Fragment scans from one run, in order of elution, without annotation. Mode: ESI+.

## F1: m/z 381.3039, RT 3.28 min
<mz>95.0556 96.0518 100.0828 109.0732 110.0690 117.0429 121.0745 146.0942 147.0943 173.1107 187.1286 205.1402 208.1883 236.1855 237.1896 254.1974 255.2007 322.2641 335.2964 350.2596 363.2928 381.3043</mz>
<ab>8 4 34 5 8 6 3 16 3 4 6 7 7 46 6 100 17 5 7 5 5 16</ab>

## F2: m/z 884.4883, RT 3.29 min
<mz>100.0830 116.0435 121.0384 156.0795 183.1295 211.1270 212.1299 243.1558 256.1772 271.1523 383.2835 384.2866 442.1746 443.1786 499.2604 515.3435 569.2780 570.2812 582.2984 709.4026 824.4666 825.4686</mz>
<ab>7 9 18 12 30 61 8 10 32 9 100 24 43 11 6 16 28 10 9 6 19 10</ab>

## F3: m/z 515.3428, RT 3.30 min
<mz>276.1806 370.2278 388.2390 389.2427 390.2452 391.2392 392.2422 515.3428</mz>
<ab>4 1 100 24 3 12 2 40</ab>

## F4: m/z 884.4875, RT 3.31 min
<mz>100.0830 116.0437 121.0385 156.0793 183.1297 211.1270 212.1301 243.1553 256.1773 257.1813 271.1523 383.2836 384.2872 442.1750 443.1782 499.2595 515.3431 569.2780 570.2814 582.2998 824.4664 825.4702</mz>
<ab>8 8 17 12 31 60 9 10 32 6 10 100 24 43 12 7 13 28 10 10 19 10</ab>

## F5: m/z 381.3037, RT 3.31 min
<mz>95.0555 96.0519 100.0826 107.0564 109.0733 110.0688 124.0864 146.0941 147.0953 149.1085 187.1281 205.1407 208.1886 236.1857 237.1877 254.1973 255.2006 322.2626 335.2948 350.2611 363.2918 381.3035</mz>
<ab>6 5 31 3 5 7 3 19 4 3 5 7 7 43 6 100 13 5 5 4 5 17</ab>

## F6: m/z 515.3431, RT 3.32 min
<mz>276.1811 370.2276 388.2392 389.2422 390.2450 391.2390 392.2422 515.3427</mz>
<ab>5 1 100 25 3 10 1 39</ab>

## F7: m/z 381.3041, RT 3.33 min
<mz>70.0312 95.0556 96.0518 100.0828 107.0578 110.0686 117.0429 146.0935 147.0947 177.1432 187.1280 205.1407 208.1875 236.1854 237.1903 254.1969 255.2006 322.2632 335.2966 350.2591 363.2924 381.3025</mz>
<ab>4 7 4 30 3 8 4 19 4 4 6 7 8 46 7 100 15 5 5 5 7 17</ab>

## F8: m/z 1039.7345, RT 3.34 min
<mz>381.3036 382.3080 388.2395 515.3433 516.3466 517.3498 518.3445 519.3472 547.3699 548.3727 549.3762</mz>
<ab>2 1 4 58 17 3 5 1 100 32 6</ab>

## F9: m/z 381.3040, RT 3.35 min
<mz>95.0555 96.0516 100.0826 109.0728 110.0687 117.0423 119.0592 121.0752 146.0940 173.1122 187.1283 205.1413 208.1880 236.1853 237.1886 254.1973 255.2007 322.2635 350.2596 363.2909 379.2350 381.3036</mz>
<ab>7 4 44 5 8 8 7 4 20 6 6 6 7 42 7 100 15 5 5 5 5 15</ab>

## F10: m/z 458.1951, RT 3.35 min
<mz>88.0448 102.0623 120.0754 354.2114 355.2144 356.2094 368.2281 390.1895 391.1922 392.1868 393.1900 404.2056 405.2094 406.2031 422.2178 424.2142 426.1670 427.1709 428.1649 440.1839 442.1807 458.1940</mz>
<ab>6 6 27 47 10 12 13 100 24 58 9 35 8 20 9 6 18 4 17 6 6 6</ab>

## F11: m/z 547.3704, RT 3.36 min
<mz>205.1042 276.1810 277.1837 319.0984 375.1646 376.1667 385.2751 388.2389 389.2429 403.2882 404.2860 420.2672 421.2699 431.2285 432.2299 484.2985 509.2784 515.3419 516.3460 544.3188 545.3374 547.3697</mz>
<ab>26 37 8 7 24 7 5 100 24 9 4 13 4 9 3 5 4 23 9 5 5 60</ab>

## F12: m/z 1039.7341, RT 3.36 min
<mz>388.2385 390.2537 515.3433 516.3454 517.3480 518.3434 519.3467 530.3442 547.3703 548.3716 549.3764 651.3825 652.3863 657.2355 661.1911 662.1878 663.1909 697.1664 698.1660 699.1646 700.1696 701.1613</mz>
<ab>4 3 61 15 4 10 3 3 100 33 4 19 8 4 7 3 4 22 8 20 7 6</ab>

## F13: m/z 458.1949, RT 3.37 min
<mz>88.0445 102.0623 120.0754 354.2112 355.2148 356.2091 368.2281 390.1893 391.1932 392.1864 393.1901 394.1840 404.2054 405.2087 406.2036 422.2167 424.2143 426.1669 428.1647 440.1831 442.1808 458.1952</mz>
<ab>7 6 29 52 10 13 16 100 22 54 9 4 33 8 17 8 4 13 17 6 5 5</ab>

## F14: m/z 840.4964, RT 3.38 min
<mz>100.0831 116.0435 128.0817 156.0796 182.0436 182.0983 213.1424 243.1558 256.1772 270.1931 345.1553 373.1511 374.1531 383.2835 384.2867 397.2995 414.2153 444.1910 458.2067 571.2927 585.3096 840.4931</mz>
<ab>14 18 25 70 17 12 26 22 39 14 21 47 12 100 26 22 35 15 24 12 13 20</ab>

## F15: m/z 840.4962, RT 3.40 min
<mz>100.0828 116.0435 128.0815 156.0796 182.0978 213.1429 243.1555 256.1770 270.1933 359.1346 373.1501 383.2832 397.2997 398.3030 414.2146 444.1906 445.1941 458.2072 571.2941 572.2972 838.2643 840.4937</mz>
<ab>16 24 27 90 19 40 24 22 39 28 23 52 100 26 16 71 21 14 50 17 16 33</ab>

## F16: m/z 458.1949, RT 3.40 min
<mz>88.0450 102.0623 120.0754 168.0810 354.2110 355.2144 356.2097 368.2279 390.1893 391.1927 392.1865 393.1900 404.2055 405.2079 406.2025 422.2159 424.2138 426.1663 428.1646 440.1824 442.1810 458.1948</mz>
<ab>5 6 25 8 46 9 10 15 100 24 55 9 33 7 19 8 5 16 16 6 7 6</ab>

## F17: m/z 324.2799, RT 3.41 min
<mz>72.0103 79.0218 81.0375 91.0232 93.0390 95.0554 105.0416 107.0571 109.0735 114.0640 121.0750 128.0810 135.0931 153.1040 167.9721 168.0794 182.1367 184.1483 198.1301 200.1467 310.2999 324.2769</mz>
<ab>100 32 37 25 33 82 23 39 33 30 30 22 36 24 84 31 30 29 29 35 20 38</ab>

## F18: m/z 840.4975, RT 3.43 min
<mz>100.0829 116.0436 128.0815 156.0795 182.0977 213.1425 243.1558 270.1935 359.1343 383.2832 397.2994 398.3028 444.1905 445.1938 482.3550 513.2750 571.2936 572.2966 598.3289 778.2419 838.2642 840.4957</mz>
<ab>10 18 16 55 11 29 17 35 28 11 100 27 70 20 12 9 44 16 9 9 11 30</ab>

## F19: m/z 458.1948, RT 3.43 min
<mz>88.0452 120.0754 136.0508 153.0798 168.0805 185.1091 323.2225 354.2112 355.2149 356.2090 368.2270 390.1894 391.1926 392.1870 393.1895 404.2054 405.2097 406.2029 422.2172 426.1667 428.1648 442.1815</mz>
<ab>7 26 28 8 56 34 23 49 11 11 16 100 24 57 10 34 8 20 9 16 16 6</ab>

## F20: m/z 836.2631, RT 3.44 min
<mz>116.0435 128.0815 156.0795 182.0978 213.1426 243.1559 270.1935 359.1344 397.2997 398.3034 444.1906 445.1937 482.3556 513.2756 571.2939 572.2967 598.3298 740.2659 776.2438 777.2480 778.2426 836.2664</mz>
<ab>13 12 43 9 24 14 31 26 100 14 71 11 12 9 44 10 10 9 22 9 10 27</ab>

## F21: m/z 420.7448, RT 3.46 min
<mz>98.9964 100.0827 101.0859 116.0436 121.0381 126.9957 137.1081 150.0684 154.0464 182.0437 201.1055 243.1556 270.1933 313.1484 331.1384 332.1408 355.2504 359.1343 391.1986 397.2990 398.3021 418.2661</mz>
<ab>6 100 8 37 26 8 16 8 6 46 13 23 24 6 37 9 9 24 10 25 7 49</ab>

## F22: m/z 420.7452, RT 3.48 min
<mz>100.0829 101.0861 116.0435 121.0384 126.9959 137.1078 150.0681 154.0459 182.0436 201.1058 243.1553 270.1934 313.1478 331.1377 332.1417 355.2499 359.1336 360.1348 391.1996 397.2990 398.3019 418.2657</mz>
<ab>100 8 39 24 8 18 7 7 47 13 20 23 12 39 8 10 25 6 16 25 6 71</ab>

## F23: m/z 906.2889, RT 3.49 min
<mz>140.0831 156.0789 171.9855 196.0241 200.1099 207.0168 214.0363 367.0351 385.0458 519.0195 521.0165 591.0787 593.0759 622.2250 664.2347 774.2070 810.2899 834.2286 846.2657 847.2690 848.2634 906.2869</mz>
<ab>94 33 61 100 47 24 99 64 25 35 23 66 52 40 23 25 40 25 59 26 44 49</ab>

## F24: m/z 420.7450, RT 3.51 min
<mz>100.0829 101.0859 102.0625 116.0436 120.0754 121.0386 137.1080 182.0441 201.1054 243.1552 270.1935 313.1482 331.1377 332.1409 355.2496 359.1344 382.3243 391.1986 392.2030 397.2993 418.2668 418.3009</mz>
<ab>100 9 18 40 11 23 18 54 11 19 24 30 33 10 10 26 11 39 9 24 22 20</ab>

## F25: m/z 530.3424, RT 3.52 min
<mz>126.0656 127.0684 164.0835 248.1149 274.1659 279.1433 360.2395 376.2374 390.2557 401.2715 402.2743 406.2496 407.2560 410.2610 412.2556 414.2593 416.2867 428.2722 442.2869 443.2908 460.3012 530.3433</mz>
<ab>26 2 1 2 1 3 1 1 2 9 2 9 2 1 1 2 3 1 7 2 1 100</ab>

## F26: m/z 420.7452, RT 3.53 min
<mz>100.0828 102.0623 105.0415 116.0435 120.0756 121.0387 137.1080 182.0437 201.1048 243.1546 270.1936 313.1485 314.1522 331.1383 332.1419 359.1349 382.3240 383.3298 391.1985 392.2020 397.2987 418.3026</mz>
<ab>100 45 14 35 19 18 17 47 12 18 17 50 10 37 10 24 41 12 74 20 24 29</ab>

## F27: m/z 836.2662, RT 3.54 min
<mz>100.0828 116.0436 128.0815 156.0796 182.0979 213.1427 243.1559 270.1935 331.1385 359.1344 383.2831 397.2997 398.3030 444.1906 445.1937 482.3555 513.2760 571.2943 572.2973 598.3304 725.4324 836.2657</mz>
<ab>7 16 13 47 9 23 16 35 9 31 12 100 14 72 11 13 9 43 9 11 9 8</ab>

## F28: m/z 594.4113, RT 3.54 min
<mz>98.0305 100.0828 152.0478 181.0892 194.1355 210.1315 211.1349 212.1115 224.1484 225.1518 226.1553 240.1447 336.2090 594.4122</mz>
<ab>1 2 3 1 2 35 4 1 100 15 1 2 2 1</ab>

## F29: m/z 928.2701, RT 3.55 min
<mz>376.2377 377.2411 390.2585 498.2931 499.2963 500.2919 501.2940 534.2687 536.2659 832.2700 833.2735 834.2688 835.2696 868.2487 869.2523 870.2407 892.2863 893.2936 894.2845 895.2859 926.4966 928.2683</mz>
<ab>14 7 16 16 6 11 5 5 11 71 24 29 9 13 9 12 54 20 24 12 69 100</ab>

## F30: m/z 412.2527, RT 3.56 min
<mz>376.2747 377.2776 378.2809 412.2531</mz>
<ab>100 21 3 22</ab>

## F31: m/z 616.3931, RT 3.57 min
<mz>100.0832 194.1366 210.1317 224.1482 232.1157 246.1334 262.1282 263.1312 264.1378 362.1861 363.1896 365.1499 376.2025 377.2067 378.2086 489.2905 490.2949 503.3068 504.3097 516.3389 540.0046 616.3930</mz>
<ab>1 1 3 3 1 1 29 4 1 23 4 2 38 8 1 7 2 12 4 1 1 100</ab>

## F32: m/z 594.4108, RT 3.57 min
<mz>98.0309 100.0826 152.0482 166.0649 181.0898 194.1357 210.1316 211.1349 212.1106 224.1484 225.1519 226.1539 240.1449 322.1917 336.2084 594.4105</mz>
<ab>1 3 4 2 2 2 88 13 1 100 15 1 3 1 2 1</ab>

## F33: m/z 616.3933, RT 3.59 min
<mz>120.0157 210.1316 224.1481 232.1163 246.1320 262.1278 263.1305 362.1859 363.1898 364.1919 365.1505 376.2023 377.2070 378.2139 489.2904 490.2922 502.3236 503.3061 504.3088 516.3389 540.0052 616.3926</mz>
<ab>1 3 2 1 1 31 5 31 6 1 1 28 7 1 10 3 1 9 3 1 1 100</ab>

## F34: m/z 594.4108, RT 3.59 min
<mz>98.0303 100.0828 152.0480 166.0649 194.1350 210.1314 211.1347 212.1371 224.1482 225.1514 240.1446 322.1917 336.2076</mz>
<ab>1 3 2 2 2 100 14 1 61 9 3 1 1</ab>

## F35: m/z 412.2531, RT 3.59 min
<mz>100.0825 105.0413 116.0448 117.0437 180.0285 190.0493 198.0406 376.2744 377.2769 378.2815 412.2526</mz>
<ab>2 1 1 2 1 1 1 100 19 2 22</ab>

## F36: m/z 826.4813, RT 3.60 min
<mz>100.0834 116.0439 128.0817 156.0795 157.0830 180.0277 182.0978 213.1428 243.1551 256.1769 270.1935 320.1578 331.1380 359.1340 383.2829 444.1906 445.1938 497.2441 582.2992 583.3044 824.4648 826.4768</mz>
<ab>7 17 37 100 10 12 11 30 11 12 21 13 7 21 25 48 13 18 23 10 40 13</ab>

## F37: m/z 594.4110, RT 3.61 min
<mz>100.0830 166.0648 210.1315 211.1349 212.1385 224.1483 225.1519 240.1449 322.1911</mz>
<ab>2 2 100 14 1 31 5 2 1</ab>

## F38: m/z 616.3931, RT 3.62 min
<mz>120.0155 183.0430 194.1348 210.1312 211.1349 224.1482 232.1142 262.1277 263.1313 362.1860 363.1892 364.1905 376.2022 377.2071 489.2906 490.2942 491.2957 502.3226 503.3076 504.3112 540.0052 616.3928</mz>
<ab>1 1 1 4 1 1 2 34 5 48 10 1 12 3 14 4 1 1 4 1 1 100</ab>

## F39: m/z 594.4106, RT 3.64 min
<mz>100.0829 166.0651 210.1315 211.1348 212.1373 224.1483 225.1514 240.1441 322.1913</mz>
<ab>2 2 100 14 1 12 2 2 1</ab>

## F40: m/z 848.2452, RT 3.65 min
<mz>126.0655 171.9857 180.0279 186.0931 198.0400 207.0160 209.0138 351.0386 369.0494 539.1052 564.1818 575.0828 576.0861 577.0804 752.2463 753.2499 754.2449 788.2229 789.2258 790.2209 846.4487 848.2445</mz>
<ab>42 50 24 23 100 25 15 50 18 21 36 52 16 38 39 16 17 46 20 37 15 31</ab>

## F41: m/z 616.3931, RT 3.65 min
<mz>100.0825 120.0161 180.1187 194.1353 210.1318 211.1344 232.1150 262.1279 263.1311 306.1191 362.1860 363.1895 364.1919 376.2026 377.2325 489.2903 490.2935 491.2963 502.3205 503.3079 540.0031 616.3929</mz>
<ab>1 1 1 1 5 1 2 33 5 1 56 12 1 5 2 17 5 1 2 2 1 100</ab>

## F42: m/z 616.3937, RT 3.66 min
<mz>100.0830 120.0160 182.1339 183.0432 194.1356 210.1318 211.1344 232.1153 262.1284 263.1316 306.1211 362.1862 363.1893 364.1925 376.2022 377.2332 489.2906 490.2935 502.3217 503.3101 540.0037 616.3931</mz>
<ab>1 1 1 1 1 6 1 2 38 6 1 65 14 2 4 2 18 5 2 1 1 100</ab>

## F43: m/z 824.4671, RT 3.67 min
<mz>100.0828 128.0812 156.0796 157.0828 180.0284 182.0976 213.1422 243.1555 256.1765 264.1103 320.1577 383.2835 469.2491 497.2440 498.2484 582.2990 583.3023 612.3112 697.3650 709.4006 739.4131 824.4652</mz>
<ab>8 31 100 9 12 13 33 12 8 7 17 19 9 25 8 33 12 5 6 7 7 47</ab>

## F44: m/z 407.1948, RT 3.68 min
<mz>77.0058 79.0215 95.0189 103.0251 105.0049 105.0412 106.0085 106.0444 147.0215 173.0400 199.0580 225.0742 226.0786 251.0927 252.0961 303.1268 304.1300 329.1443 330.1457 407.1939</mz>
<ab>2 3 2 4 100 89 8 10 1 2 2 10 2 22 5 30 7 9 2 23</ab>

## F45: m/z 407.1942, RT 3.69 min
<mz>77.0054 79.0210 95.0190 103.0250 105.0050 105.0412 106.0083 106.0449 173.0390 199.0574 223.0968 225.0742 226.0782 251.0923 252.0968 303.1267 304.1306 329.1441 330.1484 407.1939</mz>
<ab>3 2 2 4 100 86 7 10 2 2 1 10 1 23 5 30 6 8 2 20</ab>

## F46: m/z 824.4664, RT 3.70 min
<mz>100.0828 116.0437 128.0814 156.0795 157.0827 180.0275 182.0978 213.1428 243.1558 256.1771 264.1104 320.1583 383.2838 469.2488 497.2443 498.2479 582.2993 583.3023 697.3655 709.4010 739.4140 824.4655</mz>
<ab>8 6 31 100 9 10 13 33 13 9 6 18 19 10 26 8 33 12 7 7 6 44</ab>

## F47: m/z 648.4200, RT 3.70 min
<mz>210.1319 224.1486 253.0913 262.1281 263.1312 294.1555 362.1865 363.1901 376.2026 377.2065 394.2142 395.2157 408.2304 409.2335 489.2903 493.2845 503.3048 521.3179 535.3337 616.3930 617.3960 648.4199</mz>
<ab>3 4 2 22 3 5 10 2 12 2 10 3 10 2 4 2 5 5 5 9 3 100</ab>

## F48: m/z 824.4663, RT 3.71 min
<mz>100.0831 128.0815 156.0796 157.0828 180.0278 182.0980 201.1055 213.1425 243.1554 256.1770 264.1104 320.1576 383.2837 469.2480 497.2436 498.2473 582.2994 583.3010 697.3638 709.4039 739.4136 824.4660</mz>
<ab>9 34 100 10 11 13 7 29 13 8 7 19 18 11 26 8 34 11 6 7 7 43</ab>

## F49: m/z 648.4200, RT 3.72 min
<mz>210.1318 224.1482 262.1276 263.1312 294.1564 362.1856 363.1900 376.2022 377.2068 380.1968 394.2133 395.2159 408.2296 409.2330 489.2900 503.3070 521.3175 522.3185 535.3336 616.3929 617.3970 648.4196</mz>
<ab>3 3 23 3 5 10 2 13 3 2 10 2 11 2 4 5 5 2 6 9 4 100</ab>

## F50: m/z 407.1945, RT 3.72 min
<mz>77.0059 79.0217 95.0194 103.0252 105.0050 105.0414 106.0084 106.0449 117.0438 147.0201 149.0365 199.0558 225.0742 251.0923 252.0958 303.1271 304.1296 305.1328 329.1440 330.1487 370.2431 407.1936</mz>
<ab>2 2 2 5 100 89 8 9 1 1 2 1 9 21 4 29 7 1 8 1 2 21</ab>

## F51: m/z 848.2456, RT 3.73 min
<mz>126.0655 171.9855 180.0281 186.0928 198.0401 207.0161 209.0133 260.1508 351.0387 369.0498 539.1058 564.1820 575.0829 577.0822 752.2448 753.2495 754.2536 788.2240 789.2266 790.2358 846.4504 848.2468</mz>
<ab>43 52 20 21 100 21 12 13 51 17 17 32 41 31 31 14 16 39 16 35 55 24</ab>

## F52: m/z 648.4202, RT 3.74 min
<mz>210.1316 224.1485 253.0922 262.1281 263.1314 294.1562 362.1865 363.1902 376.2028 377.2062 380.1967 394.2142 395.2183 408.2301 409.2335 489.2910 503.3069 521.3178 535.3322 616.3931 617.3977 648.4198</mz>
<ab>5 4 2 26 3 6 13 3 14 3 2 12 2 11 3 5 6 5 5 9 4 100</ab>

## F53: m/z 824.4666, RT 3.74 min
<mz>100.0834 128.0814 156.0796 157.0832 180.0280 182.0972 198.0407 213.1426 243.1553 256.1773 264.1098 320.1585 383.2832 469.2481 497.2434 498.2473 582.2993 583.3035 697.3640 709.3994 739.4131 824.4658</mz>
<ab>7 33 100 10 12 12 10 35 14 9 6 18 20 10 26 8 34 12 7 8 7 45</ab>

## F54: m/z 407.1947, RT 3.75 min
<mz>77.0054 79.0229 95.0187 103.0257 105.0049 105.0413 106.0088 106.0445 117.0438 147.0223 149.0358 173.0395 225.0735 226.0789 251.0926 252.0959 303.1266 304.1297 329.1432 330.1438 370.2440 407.1933</mz>
<ab>2 2 2 4 100 91 6 7 2 2 3 2 8 2 19 4 27 7 8 2 2 19</ab>

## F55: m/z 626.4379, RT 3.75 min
<mz>100.0828 156.1159 166.0651 210.1316 211.1348 224.1481 225.1515 240.1437 418.2503 541.0066 545.3530 594.4094 623.0316 624.0350</mz>
<ab>3 1 2 100 13 37 5 2 2 2 1 1 18 5</ab>

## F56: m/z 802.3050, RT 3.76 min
<mz>156.0801 193.9710 210.1313 345.1136 348.2813 362.1345 376.1482 377.1511 378.1483 389.1084 485.1487 529.1392 547.1516 586.1651 698.2950 699.3006 700.2904 742.2822 743.2854 744.2835 745.2877 802.3041</mz>
<ab>1 2 1 2 1 3 20 4 2 7 2 1 2 3 6 2 2 100 43 19 4 84</ab>

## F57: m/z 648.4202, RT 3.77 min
<mz>210.1319 224.1492 239.0749 262.1278 263.1315 294.1561 362.1866 363.1891 376.2023 377.2082 394.2141 395.2172 408.2296 489.2908 490.2911 503.3063 521.3183 522.3197 535.3356 616.3936 617.3957 648.4200</mz>
<ab>6 2 2 25 4 6 17 3 7 2 15 3 6 7 2 3 7 2 2 9 4 100</ab>

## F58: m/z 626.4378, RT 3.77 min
<mz>100.0829 156.1154 166.0646 210.1315 211.1350 212.1376 224.1481 225.1515 240.1447 541.0063 623.0318 624.0340</mz>
<ab>2 1 2 100 14 1 21 3 2 2 14 4</ab>

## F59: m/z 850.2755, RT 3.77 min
<mz>126.0658 171.9856 180.0279 186.0920 198.0398 351.0383 374.1323 564.1840 575.0817 577.0806 752.2462 754.2799 755.2843 788.2269 790.2579 791.2612 792.2588 793.2585 814.3038 847.4552 848.2488 850.2808</mz>
<ab>14 15 6 7 31 15 10 11 13 11 8 31 14 13 67 30 31 10 8 7 9 100</ab>

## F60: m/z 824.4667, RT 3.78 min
<mz>128.0815 140.0827 156.0795 157.0836 171.9854 173.0530 180.0277 182.0978 198.0398 213.1426 243.1560 256.1779 320.1582 351.0388 383.2839 497.2450 541.1215 578.1997 582.3000 583.3043 768.2771 824.4661</mz>
<ab>35 16 100 9 15 12 20 13 30 35 15 10 12 20 28 18 19 11 25 11 18 42</ab>

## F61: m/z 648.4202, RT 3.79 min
<mz>210.1315 232.1162 238.0900 239.0741 262.1281 263.1307 294.1566 362.1864 363.1894 366.1798 376.2018 394.2138 395.2176 408.2295 489.2901 490.2932 493.2843 521.3175 522.3213 616.3933 617.3951 648.4200</mz>
<ab>8 2 1 3 27 4 6 23 5 3 2 19 4 2 8 3 2 8 3 9 4 100</ab>

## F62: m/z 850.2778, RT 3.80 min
<mz>126.0657 156.0795 171.9851 198.0399 351.0385 374.1326 392.2046 397.2999 424.2321 564.1823 575.0829 577.0803 754.2820 755.2846 788.2299 790.2598 791.2618 792.2580 793.2606 814.3064 848.2534 850.2806</mz>
<ab>8 5 10 16 7 9 7 6 8 5 5 5 31 12 6 67 28 33 12 8 6 100</ab>

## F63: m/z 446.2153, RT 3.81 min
<mz>91.0242 105.0411 117.0432 119.0573 129.0443 131.0597 133.0772 169.0818 374.2593 375.2625 382.2448 396.2575 410.2369 411.2408 412.2349 413.2388 417.1777 418.2153 443.3285 444.2875 444.3332 446.2168</mz>
<ab>1 3 2 2 1 2 2 2 8 1 7 2 100 23 34 4 3 2 5 1 2 13</ab>

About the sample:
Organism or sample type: Moorena bouillonii
Mass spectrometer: impact HD
Study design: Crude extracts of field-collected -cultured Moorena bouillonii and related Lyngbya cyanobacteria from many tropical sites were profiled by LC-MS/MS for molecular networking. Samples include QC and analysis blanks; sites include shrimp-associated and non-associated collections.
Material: cyanobacterial biomass
Shrimp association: shrimp
Extract: dichloromethane-methanol (2:1)
Setting: Guam
Latitude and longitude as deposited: 13.65 N, 144.85 E
Project: Moorena bouillonii extracts
Tags: Cyanobacterium, Moorena bouillonii
